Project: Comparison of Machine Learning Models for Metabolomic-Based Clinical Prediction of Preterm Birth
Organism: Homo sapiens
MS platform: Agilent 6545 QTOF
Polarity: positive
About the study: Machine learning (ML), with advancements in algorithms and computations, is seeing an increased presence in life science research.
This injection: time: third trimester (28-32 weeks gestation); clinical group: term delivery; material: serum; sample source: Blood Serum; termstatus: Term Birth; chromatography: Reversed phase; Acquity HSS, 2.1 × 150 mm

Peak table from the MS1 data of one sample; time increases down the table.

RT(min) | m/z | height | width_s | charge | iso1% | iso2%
7.56 | 184.169 | 8.6e2 | 3 | - | - | -
7.56 | 462.279 | 2.4e3 | 10 | 1 | 19 | -
7.56 | 506.305 | 1.9e3 | 10 | 2 | 48 | -
7.56 | 396.240 | 1.9e3 | 10 | 2 | 39 | -
7.56 | 295.151 | 1.6e3 | 7 | - | - | -
7.56 | 681.437 | 1.1e3 | 10 | - | - | -
7.56 | 769.490 | 7.7e2 | 10 | - | - | -
7.56 | 594.357 | 7.0e2 | 10 | - | - | -
7.57 | 440.266 | 2.5e3 | 10 | 2 | 44 | -
7.57 | 418.253 | 2.3e3 | 10 | 2 | 42 | -
7.57 | 484.292 | 2.2e3 | 9 | - | - | -
7.57 | 374.226 | 1.1e3 | 9 | 2 | 39 | -
7.57 | 725.463 | 9.3e2 | 11 | - | - | -
7.57 | 329.156 | 7.4e2 | 4 | - | - | -
7.58 | 550.331 | 1.3e3 | 10 | - | - | -
7.58 | 572.344 | 9.7e2 | 9 | 2 | 63 | -
7.58 | 259.093 | 8.8e2 | 4 | - | - | -
7.59 | 484.794 | 1.1e3 | 9 | - | - | -
7.59 | 158.154 | 4.1e3 | 3 | - | - | -
7.59 | 219.135 | 1.1e3 | 17 | - | - | -
7.60 | 199.132 | 7.8e2 | 4 | - | - | -
7.60 | 148.562 | 1.1e3 | 4 | - | - | -
7.60 | 637.411 | 1.1e3 | 10 | 1 | 33 | -
7.60 | 239.161 | 6.7e2 | 5 | - | - | -
7.60 | 405.250 | 6.6e2 | 3 | - | - | -
7.60 | 275.124 | 6.2e2 | 5 | - | - | -
7.61 | 239.125 | 2.7e3 | 4 | 1 | 13 | -
7.61 | 302.214 | 2.1e3 | 3 | - | - | -
7.61 | 261.107 | 1.1e3 | 4 | - | - | -
7.61 | 136.060 | 6.6e2 | 4 | - | - | -
7.62 | 311.181 | 1.5e3 | 5 | - | - | -
7.64 | 68.993 | 1.2e3 | 56 | - | - | -
7.65 | 238.142 | 7.6e2 | 7 | - | - | -
7.65 | 221.151 | 7.2e2 | 9 | - | - | -
7.66 | 593.385 | 9.3e2 | 11 | - | - | -
7.66 | 249.109 | 6.5e2 | 4 | - | - | -
7.66 | 491.281 | 6.2e2 | 14 | - | - | -
7.66 | 469.268 | 5.6e2 | 11 | - | - | -
7.66 | 221.114 | 1.2e3 | 4 | - | - | -
7.67 | 225.128 | 1.2e3 | 7 | - | - | -
7.68 | 549.356 | 8.9e2 | 9 | - | - | -
7.68 | 315.215 | 2.0e3 | 7 | 1 | 17 | -
7.70 | 203.104 | 2.4e3 | 4 | - | - | -
7.70 | 228.195 | 3.2e3 | 9 | 1 | 15 | -
7.70 | 548.339 | 2.1e3 | 6 | - | - | -
7.70 | 206.117 | 2.0e3 | 4 | - | - | -
7.70 | 181.122 | 1.1e3 | 4 | - | - | -
7.70 | 447.255 | 6.3e2 | 18 | - | - | -
7.70 | 425.242 | 5.7e2 | 12 | - | - | -
7.71 | 89.507 | 1.9e3 | 54 | - | - | -
7.71 | 343.294 | 8.7e2 | 4 | 1 | 29 | -
7.71 | 268.187 | 1.6e3 | 8 | - | - | -
7.71 | 519.293 | 1.5e3 | 3 | 1 | 30 | -
7.71 | 541.273 | 7.5e2 | 4 | - | - | -
7.72 | 288.645 | 8.5e2 | 4 | - | - | -
7.72 | 303.267 | 5.8e2 | 4 | - | - | -
7.72 | 163.039 | 9.5e2 | 4 | - | - | -
7.73 | 231.063 | 2.9e3 | 4 | 1 | 12 | -
7.73 | 259.093 | 3.2e3 | 4 | 1 | 13 | -
7.74 | 184.591 | 1.1e3 | 4 | - | - | -
7.75 | 208.133 | 4.6e3 | 4 | 1 | 12 | -
7.75 | 271.189 | 2.8e3 | 3 | 1 | 13 | -
7.75 | 289.200 | 2.0e3 | 4 | 1 | 16 | -
7.75 | 297.166 | 8.1e2 | 5 | - | - | -
7.75 | 333.165 | 7.9e2 | 8 | - | - | -
7.76 | 281.171 | 1.2e3 | 17 | - | - | -
7.76 | 213.128 | 1.0e3 | 4 | - | - | -
7.76 | 180.101 | 6.0e2 | 4 | - | - | -
7.77 | 329.193 | 9.0e2 | 4 | - | - | -
7.77 | 223.167 | 6.9e2 | 4 | - | - | -
7.81 | 172.169 | 1.9e3 | 4 | - | - | -
7.83 | 405.187 | 1.2e3 | 4 | 1 | 28 | -
7.83 | 242.284 | 2.4e3 | 3 | 1 | 15 | -
7.83 | 255.192 | 7.1e2 | 5 | - | - | -
7.84 | 180.136 | 2.9e3 | 4 | 1 | 12 | -
7.84 | 359.182 | 5.9e2 | 6 | - | - | -
7.85 | 224.604 | 2.5e3 | 4 | - | - | -
7.85 | 204.090 | 1.0e3 | 4 | - | - | -
7.85 | 336.180 | 1.0e3 | 4 | - | - | -
7.85 | 215.598 | 9.5e2 | 3 | - | - | -
7.85 | 119.067 | 7.4e2 | 4 | - | - | -
7.85 | 461.272 | 5.6e2 | 4 | - | - | -
7.86 | 253.177 | 4.2e3 | 4 | 1 | 11 | -
7.86 | 483.255 | 2.5e3 | 3 | 1 | 21 | -
7.86 | 259.169 | 1.3e3 | 4 | - | - | -
7.86 | 195.085 | 1.1e3 | 4 | - | - | -
7.86 | 453.178 | 1.0e3 | 3 | - | - | -
7.86 | 209.114 | 6.9e2 | 11 | - | - | -
7.86 | 470.168 | 5.9e2 | 4 | - | - | -
7.86 | 214.253 | 1.9e3 | 7 | - | - | -
7.86 | 251.125 | 1.8e3 | 4 | - | - | -
7.86 | 247.167 | 9.7e2 | 4 | - | - | -
7.86 | 109.101 | 8.9e2 | 5 | - | - | -
7.87 | 411.197 | 1.6e3 | 3 | 1 | 21 | -
7.87 | 250.113 | 7.1e2 | 3 | - | - | -
7.87 | 225.106 | 7.0e2 | 4 | - | - | -
7.87 | 579.364 | 1.7e3 | 12 | - | - | -
7.87 | 230.248 | 1.6e3 | 4 | - | - | -
7.87 | 536.343 | 6.0e2 | 12 | - | - | -
7.88 | 118.086 | 1.6e3 | 190 | - | - | -
7.89 | 535.339 | 2.7e3 | 10 | - | - | -
7.89 | 337.161 | 2.3e3 | 4 | 1 | 18 | -
7.89 | 431.260 | 1.8e3 | 7 | - | - | -
7.89 | 601.364 | 8.4e2 | 9 | 2 | 72 | -
7.89 | 404.268 | 7.9e2 | 11 | - | - | -
7.89 | 623.390 | 9.4e2 | 12 | - | - | -
7.89 | 557.840 | 8.7e2 | 8 | - | - | -
7.89 | 579.853 | 7.9e2 | 9 | - | - | -
7.90 | 343.172 | 5.9e2 | 5 | - | - | -
7.91 | 413.135 | 9.9e2 | 10 | - | - | -
7.91 | 492.318 | 7.3e2 | 11 | - | - | -
7.91 | 557.339 | 1.4e3 | 8 | - | - | -
7.91 | 535.827 | 9.3e2 | 10 | - | - | -
7.91 | 513.814 | 9.2e2 | 11 | 2 | 37 | -
7.91 | 322.200 | 6.3e2 | 5 | - | - | -
7.92 | 295.151 | 9.7e2 | 8 | - | - | -
7.92 | 491.314 | 3.7e3 | 10 | - | - | -
7.92 | 503.318 | 2.4e3 | 7 | 1 | 22 | -
7.92 | 279.192 | 9.9e2 | 9 | - | - | -
7.93 | 513.313 | 1.8e3 | 10 | - | - | -
7.94 | 239.162 | 2.8e3 | 4 | - | - | -
7.94 | 633.254 | 1.1e3 | 3 | 1 | 35 | -
7.94 | 359.239 | 1.7e3 | 8 | 1 | 20 | -
7.94 | 315.213 | 1.4e3 | 5 | - | - | -
7.94 | 129.001 | 1.3e3 | 4 | - | - | -
7.94 | 339.177 | 1.1e3 | 6 | - | - | -
7.94 | 175.024 | 1.1e3 | 4 | - | - | -
7.94 | 150.513 | 9.7e2 | 5 | - | - | -
7.94 | 171.027 | 7.4e2 | 4 | - | - | -
7.95 | 258.534 | 3.7e3 | 3 | 2 | 28 | -
7.95 | 238.021 | 3.7e3 | 3 | 2 | 28 | -
7.95 | 150.016 | 2.4e3 | 4 | - | - | -
7.95 | 219.047 | 2.2e3 | 4 | 1 | 13 | -
7.95 | 178.014 | 2.0e3 | 3 | - | - | -
7.95 | 302.999 | 1.8e3 | 4 | - | - | -
7.95 | 179.014 | 1.7e3 | 4 | 2 | 30 | -
7.95 | 347.040 | 1.3e3 | 2 | 2 | 43 | -
7.95 | 162.038 | 1.1e3 | 4 | - | - | -
7.95 | 459.068 | 9.7e2 | 3 | - | - | -
7.95 | 180.012 | 7.4e2 | 5 | - | - | -
7.95 | 319.989 | 7.2e2 | 4 | - | - | -
7.95 | 259.533 | 5.7e2 | 2 | - | - | -
7.96 | 180.963 | 1.6e3 | 4 | - | - | -
7.96 | 158.519 | 1.3e3 | 4 | 2 | 31 | -
7.96 | 469.788 | 8.9e2 | 11 | 2 | 43 | -
7.96 | 321.166 | 7.8e2 | 4 | - | - | -
7.96 | 491.801 | 1.0e3 | 10 | - | - | -
7.97 | 321.107 | 6.1e2 | 3 | - | - | -
7.97 | 243.135 | 5.5e2 | 4 | - | - | -
7.98 | 447.775 | 8.1e2 | 10 | - | - | -
7.98 | 385.221 | 2.7e3 | 4 | 1 | 23 | -
7.98 | 469.287 | 2.1e3 | 10 | - | - | -
7.98 | 212.088 | 1.5e3 | 5 | - | - | -
7.98 | 225.195 | 1.3e3 | 3 | - | - | -
7.98 | 292.187 | 7.2e2 | 4 | - | - | -
7.99 | 367.210 | 1.9e3 | 5 | 1 | 19 | -
7.99 | 301.252 | 7.2e2 | 3 | - | - | -
7.99 | 379.208 | 6.8e2 | 4 | - | - | -
8.00 | 172.169 | 3.5e3 | 4 | 1 | 13 | -
8.01 | 277.140 | 3.4e3 | 7 | 1 | 16 | -
8.01 | 425.260 | 1.5e3 | 10 | 2 | 45 | -
8.02 | 251.161 | 6.3e2 | 6 | - | - | -
8.02 | 273.145 | 1.2e3 | 5 | - | - | -
8.03 | 249.146 | 3.5e3 | 11 | - | - | -
8.03 | 281.135 | 7.0e2 | 4 | - | - | -
8.04 | 385.137 | 1.9e3 | 4 | 1 | 16 | 32
8.04 | 381.234 | 6.2e2 | 11 | - | - | -
8.05 | 247.130 | 1.8e3 | 4 | - | - | -
8.05 | 225.148 | 9.0e2 | 3 | - | - | -
8.06 | 147.031 | 8.7e2 | 116 | - | - | -
8.07 | 223.130 | 1.4e3 | 4 | - | - | -
8.07 | 132.004 | 1.6e3 | 88 | - | - | -
8.08 | 461.270 | 5.6e2 | 11 | - | - | -
8.09 | 261.109 | 8.1e2 | 4 | - | - | -
8.10 | 373.273 | 1.1e3 | 4 | 1 | 28 | -
8.11 | 212.088 | 2.4e3 | 4 | 2 | 27 | -
8.11 | 307.187 | 2.0e3 | 4 | 1 | 17 | -
8.11 | 355.262 | 9.2e2 | 3 | - | - | -
8.12 | 385.221 | 2.4e3 | 4 | 1 | 21 | -
8.12 | 367.210 | 1.9e3 | 4 | 1 | 22 | -
8.12 | 178.123 | 1.2e3 | 4 | - | - | -
8.12 | 232.601 | 8.6e2 | 4 | - | - | -
8.12 | 431.275 | 8.3e2 | 4 | - | - | -
8.12 | 417.244 | 7.1e2 | 9 | - | - | -
8.12 | 402.248 | 6.1e2 | 4 | - | - | -
8.13 | 265.104 | 8.9e2 | 5 | - | - | -
8.13 | 225.128 | 6.2e2 | 6 | - | - | -
8.13 | 425.213 | 2.2e3 | 3 | 1 | 20 | -
8.13 | 96.960 | 8.6e2 | 86 | - | - | -
8.14 | 81.521 | 1.1e3 | 119 | - | - | -
8.15 | 325.161 | 8.3e2 | 16 | - | - | -
8.15 | 271.130 | 8.0e2 | 5 | - | - | -
8.16 | 305.171 | 9.6e2 | 6 | - | - | -
8.18 | 307.150 | 7.8e2 | 13 | - | - | -
8.18 | 373.218 | 7.0e2 | 5 | - | - | -
8.19 | 299.182 | 2.1e3 | 4 | 1 | 18 | -
8.19 | 257.071 | 7.2e2 | 4 | - | - | -
8.19 | 224.096 | 6.7e2 | 4 | - | - | -
8.19 | 244.637 | 1.1e3 | 4 | 2 | 37 | -
8.19 | 305.208 | 9.7e2 | 6 | - | - | -
8.19 | 230.113 | 6.9e2 | 4 | - | - | -
8.20 | 450.320 | 2.5e3 | 3 | 1 | 22 | -
8.20 | 432.309 | 1.7e3 | 3 | 1 | 30 | -
8.20 | 265.147 | 1.3e3 | 2 | - | - | -
8.20 | 129.562 | 6.7e2 | 3 | - | - | -
8.20 | 183.174 | 6.3e2 | 12 | - | - | -
8.20 | 494.283 | 5.8e2 | 3 | - | - | -
8.20 | 414.299 | 2.3e3 | 3 | 1 | 27 | -
8.20 | 179.143 | 1.8e3 | 4 | - | - | -
8.20 | 223.167 | 1.0e3 | 11 | - | - | -
8.20 | 285.065 | 9.1e2 | 4 | - | - | -
8.20 | 347.266 | 7.3e2 | 4 | - | - | -
8.21 | 302.304 | 1.7e3 | 4 | 1 | 17 | -
8.21 | 630.386 | 7.6e2 | 10 | 2 | 69 | -
8.21 | 606.381 | 1.9e3 | 6 | - | - | -
8.22 | 219.135 | 3.0e3 | 5 | - | - | -
8.22 | 201.185 | 6.4e2 | 8 | - | - | -
8.22 | 652.399 | 5.6e2 | 11 | - | - | -
8.23 | 265.176 | 1.4e3 | 5 | - | - | -
8.23 | 586.861 | 7.7e2 | 10 | - | - | -
8.23 | 607.396 | 7.4e2 | 8 | - | - | -
8.23 | 309.130 | 1.4e3 | 4 | 1 | 31 | -
8.23 | 608.374 | 1.1e3 | 10 | 2 | 57 | -
8.25 | 405.187 | 4.0e3 | 4 | 1 | 19 | -
8.25 | 253.140 | 2.2e3 | 4 | - | - | -
8.25 | 343.208 | 1.3e3 | 9 | - | - | -
8.25 | 586.359 | 1.2e3 | 11 | 1 | 22 | -
8.25 | 275.122 | 1.2e3 | 4 | - | - | -
8.25 | 176.143 | 1.2e3 | 4 | - | - | -
8.25 | 155.570 | 1.1e3 | 4 | - | - | -
8.25 | 213.148 | 1.1e3 | 4 | - | - | -
8.26 | 564.347 | 1.4e3 | 10 | 2 | 52 | -
8.26 | 425.135 | 6.9e2 | 3 | - | - | -
8.26 | 323.145 | 6.2e2 | 6 | - | - | -
8.27 | 387.178 | 9.1e2 | 4 | - | - | -
8.28 | 291.206 | 1.3e3 | 4 | - | - | -
8.29 | 259.130 | 3.3e3 | 8 | 1 | 16 | -
8.29 | 269.208 | 9.9e2 | 4 | - | - | -
8.29 | 351.215 | 3.7e3 | 3 | - | - | -
8.29 | 542.334 | 1.5e3 | 11 | 2 | 55 | -
8.29 | 262.177 | 9.2e2 | 4 | - | - | -
8.29 | 171.085 | 8.1e2 | 4 | - | - | -
8.30 | 285.205 | 3.3e3 | 3 | 1 | 16 | -
8.30 | 303.216 | 2.5e3 | 3 | 1 | 16 | -
8.30 | 295.151 | 9.7e2 | 6 | - | - | -
8.30 | 347.180 | 8.8e2 | 4 | - | - | -
8.30 | 191.599 | 1.3e3 | 4 | - | - | -
8.31 | 396.240 | 7.3e2 | 13 | - | - | -
8.31 | 61.007 | 1.0e3 | 89 | - | - | -
8.31 | 418.252 | 6.9e2 | 12 | - | - | -
8.33 | 253.177 | 1.6e3 | 7 | - | - | -
8.33 | 520.320 | 1.4e3 | 10 | 2 | 60 | -
8.33 | 128.951 | 1.4e3 | 117 | - | - | -
8.33 | 374.226 | 7.5e2 | 13 | 2 | 49 | -
8.34 | 198.185 | 8.9e2 | 3 | - | - | -
8.34 | 126.075 | 6.8e2 | 3 | - | - | -
8.34 | 158.962 | 4.3e3 | 131 | - | - | -
8.34 | 313.234 | 7.5e2 | 4 | - | - | -
8.35 | 305.208 | 1.0e3 | 6 | - | - | -
8.35 | 309.130 | 9.5e2 | 5 | - | - | -
8.35 | 498.809 | 8.2e2 | 10 | - | - | -
8.36 | 191.106 | 6.6e2 | 3 | - | - | -
8.36 | 235.130 | 7.7e2 | 4 | - | - | -
8.38 | 279.192 | 2.3e3 | 9 | 1 | 20 | -
8.38 | 453.178 | 1.4e3 | 3 | 1 | 23 | -
8.38 | 255.156 | 1.2e3 | 4 | - | - | -
8.38 | 459.195 | 8.4e2 | 3 | - | - | -
8.38 | 224.604 | 2.7e3 | 4 | 2 | 29 | -
8.38 | 476.185 | 2.2e3 | 3 | 1 | 19 | -
8.38 | 407.182 | 2.1e3 | 3 | - | - | -
8.38 | 388.200 | 1.5e3 | 3 | 2 | 44 | -
8.38 | 498.307 | 1.3e3 | 10 | - | - | -
8.38 | 221.117 | 1.3e3 | 3 | - | - | -
8.38 | 281.172 | 1.1e3 | 11 | - | - | -
8.38 | 681.437 | 1.0e3 | 12 | - | - | -
8.38 | 470.168 | 9.6e2 | 3 | - | - | -
8.38 | 233.590 | 8.6e2 | 4 | 2 | 36 | -
8.38 | 208.099 | 8.6e2 | 5 | - | - | -
8.38 | 175.111 | 6.5e2 | 5 | - | - | -
8.38 | 476.796 | 5.6e2 | 13 | - | - | -
8.39 | 637.411 | 1.6e3 | 13 | - | - | -
8.39 | 342.176 | 9.0e2 | 3 | 2 | 58 | -
8.39 | 161.096 | 7.2e2 | 4 | - | - | -
8.39 | 262.144 | 2.3e3 | 4 | - | - | -
8.39 | 374.163 | 1.6e3 | 4 | - | - | -
8.39 | 199.094 | 1.3e3 | 4 | - | - | -
8.39 | 333.166 | 1.0e3 | 3 | - | - | -
8.39 | 187.586 | 7.4e2 | 4 | - | - | -
8.39 | 57.069 | 6.4e2 | 6 | - | - | -
8.40 | 339.153 | 2.5e3 | 4 | 1 | 15 | -
8.40 | 178.581 | 2.1e3 | 4 | 2 | 24 | -
8.40 | 414.298 | 1.3e3 | 3 | 1 | 28 | -
8.40 | 454.281 | 1.0e3 | 12 | - | - | -
8.40 | 450.320 | 3.1e3 | 3 | 1 | 23 | -
8.40 | 472.302 | 3.0e3 | 3 | 1 | 25 | -
8.40 | 315.134 | 2.1e3 | 3 | 2 | 35 | -
8.40 | 476.294 | 1.2e3 | 12 | - | - | -
8.40 | 432.309 | 8.2e2 | 4 | - | - | -
8.40 | 269.111 | 7.0e2 | 4 | - | - | -
8.40 | 333.136 | 5.6e2 | 4 | - | - | -
8.41 | 114.502 | 9.7e2 | 4 | - | - | -
8.41 | 278.116 | 7.5e2 | 3 | - | - | -
8.41 | 269.147 | 7.3e2 | 4 | - | - | -
8.41 | 121.028 | 6.9e2 | 4 | - | - | -
8.41 | 269.172 | 2.8e3 | 4 | 1 | 14 | -
8.41 | 531.218 | 1.3e3 | 4 | 1 | 27 | -
8.42 | 307.048 | 3.1e3 | 3 | 1 | 14 | -
8.42 | 242.070 | 2.2e3 | 3 | 2 | 19 | -
8.42 | 137.523 | 1.4e3 | 4 | - | - | -
8.42 | 233.153 | 1.4e3 | 5 | 1 | 19 | -
8.42 | 347.182 | 1.3e3 | 4 | - | - | -
8.42 | 172.052 | 1.0e3 | 4 | - | - | -
8.42 | 324.038 | 1.0e3 | 5 | - | - | -
8.42 | 550.362 | 9.4e2 | 12 | - | - | -
8.42 | 181.039 | 8.3e2 | 3 | - | - | -
8.42 | 340.023 | 6.3e2 | 4 | - | - | -
8.42 | 275.161 | 2.7e3 | 12 | - | - | -
8.42 | 593.385 | 2.5e3 | 11 | 1 | 25 | -
8.42 | 93.989 | 9.4e2 | 4 | - | - | -
8.43 | 179.106 | 5.9e2 | 4 | - | - | -
8.44 | 549.359 | 3.8e3 | 10 | - | - | -
8.44 | 379.208 | 8.6e2 | 4 | - | - | -
8.44 | 251.127 | 9.7e2 | 4 | - | - | -
8.45 | 209.117 | 6.8e2 | 4 | - | - | -
8.46 | 255.098 | 7.8e2 | 5 | - | - | -
8.46 | 437.192 | 2.3e3 | 3 | 1 | 26 | -
8.46 | 432.268 | 8.1e2 | 12 | - | - | -
8.47 | 439.229 | 1.9e3 | 4 | 1 | 20 | -
8.48 | 445.198 | 1.1e3 | 10 | - | - | -
8.49 | 333.202 | 2.5e3 | 4 | 1 | 18 | -
8.50 | 219.174 | 9.6e2 | 5 | - | - | -
8.50 | 337.161 | 9.2e2 | 4 | - | - | -
8.50 | 561.359 | 1.7e3 | 8 | 1 | 28 | -
8.50 | 410.255 | 5.5e2 | 13 | - | - | -
8.51 | 489.302 | 1.7e3 | 6 | - | - | -
8.51 | 387.234 | 6.0e2 | 3 | - | - | -
8.52 | 363.177 | 1.7e3 | 3 | - | - | -
8.52 | 339.177 | 3.6e3 | 7 | 1 | 15 | -
8.54 | 231.136 | 3.0e3 | 4 | 1 | 16 | -
8.54 | 121.088 | 1.4e3 | 4 | - | - | -
8.54 | 659.406 | 5.7e2 | 11 | 2 | 75 | -
8.55 | 122.096 | 1.7e3 | 5 | - | - | -
8.55 | 306.208 | 1.1e3 | 4 | - | - | -
8.55 | 305.208 | 4.1e3 | 8 | - | - | -
8.55 | 160.957 | 6.5e2 | 86 | - | - | -
8.56 | 297.176 | 9.9e2 | 4 | - | - | -
8.56 | 269.208 | 2.2e3 | 4 | 1 | 13 | -
8.57 | 519.312 | 5.8e2 | 11 | - | - | -
8.57 | 563.339 | 5.7e2 | 6 | - | - | -
8.58 | 321.166 | 2.1e3 | 4 | 1 | 18 | -
8.58 | 186.185 | 1.5e3 | 4 | - | - | -
8.58 | 451.163 | 5.8e2 | 9 | - | - | -
8.59 | 249.146 | 1.6e3 | 4 | - | - | -
8.59 | 473.145 | 8.3e2 | 8 | - | - | -
8.59 | 315.156 | 7.4e2 | 5 | - | - | -
8.60 | 84.959 | 1.6e3 | 78 | - | - | -
8.60 | 335.181 | 1.1e3 | 7 | - | - | -
8.60 | 299.198 | 5.6e2 | 3 | - | - | -
8.61 | 323.145 | 9.9e2 | 5 | - | - | -
8.61 | 491.299 | 7.7e2 | 18 | - | - | -
8.61 | 419.239 | 6.5e2 | 3 | - | - | -
8.62 | 615.380 | 8.7e2 | 12 | - | - | -
8.62 | 195.583 | 7.3e2 | 3 | - | - | -
8.62 | 593.869 | 6.1e2 | 9 | - | - | -
8.64 | 571.856 | 5.8e2 | 12 | - | - | -
8.65 | 223.130 | 7.4e2 | 12 | - | - | -
8.65 | 348.989 | 3.0e3 | 4 | 1 | 10 | 94
8.65 | 352.983 | 7.7e2 | 5 | - | - | -
8.65 | 327.007 | 6.3e2 | 6 | - | - | -
8.65 | 329.004 | 6.2e2 | 7 | - | - | -
8.65 | 98.984 | 5.7e2 | 6 | - | - | -
8.66 | 289.177 | 1.4e3 | 3 | - | - | -
8.66 | 447.273 | 1.3e3 | 14 | - | - | -
8.66 | 417.224 | 6.2e2 | 4 | - | - | -
8.66 | 261.145 | 1.1e3 | 5 | - | - | -
8.66 | 469.287 | 8.0e2 | 15 | - | - | -
8.66 | 307.223 | 7.5e2 | 9 | - | - | -
8.66 | 239.125 | 6.2e2 | 4 | - | - | -
8.67 | 373.255 | 1.6e3 | 5 | 1 | 24 | -
8.67 | 571.354 | 9.9e2 | 12 | - | - | -
8.67 | 339.213 | 5.8e2 | 4 | - | - | -
8.68 | 269.172 | 1.7e3 | 4 | - | - | -
8.68 | 255.194 | 7.2e2 | 8 | - | - | -
8.69 | 345.202 | 1.2e3 | 4 | - | - | -
8.69 | 435.233 | 6.8e2 | 4 | - | - | -
8.70 | 184.591 | 1.3e3 | 3 | - | - | -
8.70 | 257.175 | 9.8e2 | 4 | - | - | -
8.70 | 164.078 | 8.5e2 | 3 | - | - | -
8.70 | 447.775 | 6.3e2 | 12 | - | - | -
8.71 | 221.151 | 4.1e3 | 9 | - | - | -
8.71 | 425.260 | 1.5e3 | 13 | - | - | -
8.71 | 277.140 | 1.2e3 | 5 | - | - | -
8.71 | 271.189 | 7.5e2 | 4 | - | - | -
8.71 | 343.247 | 2.8e3 | 3 | - | - | -
8.71 | 361.257 | 2.7e3 | 3 | 1 | 17 | -
8.71 | 200.106 | 1.7e3 | 3 | 2 | 24 | -
8.72 | 475.286 | 6.5e2 | 9 | - | - | -
8.73 | 324.215 | 1.1e3 | 3 | - | - | -
8.73 | 425.762 | 6.8e2 | 11 | - | - | -
8.73 | 403.247 | 1.7e3 | 13 | 2 | 46 | -
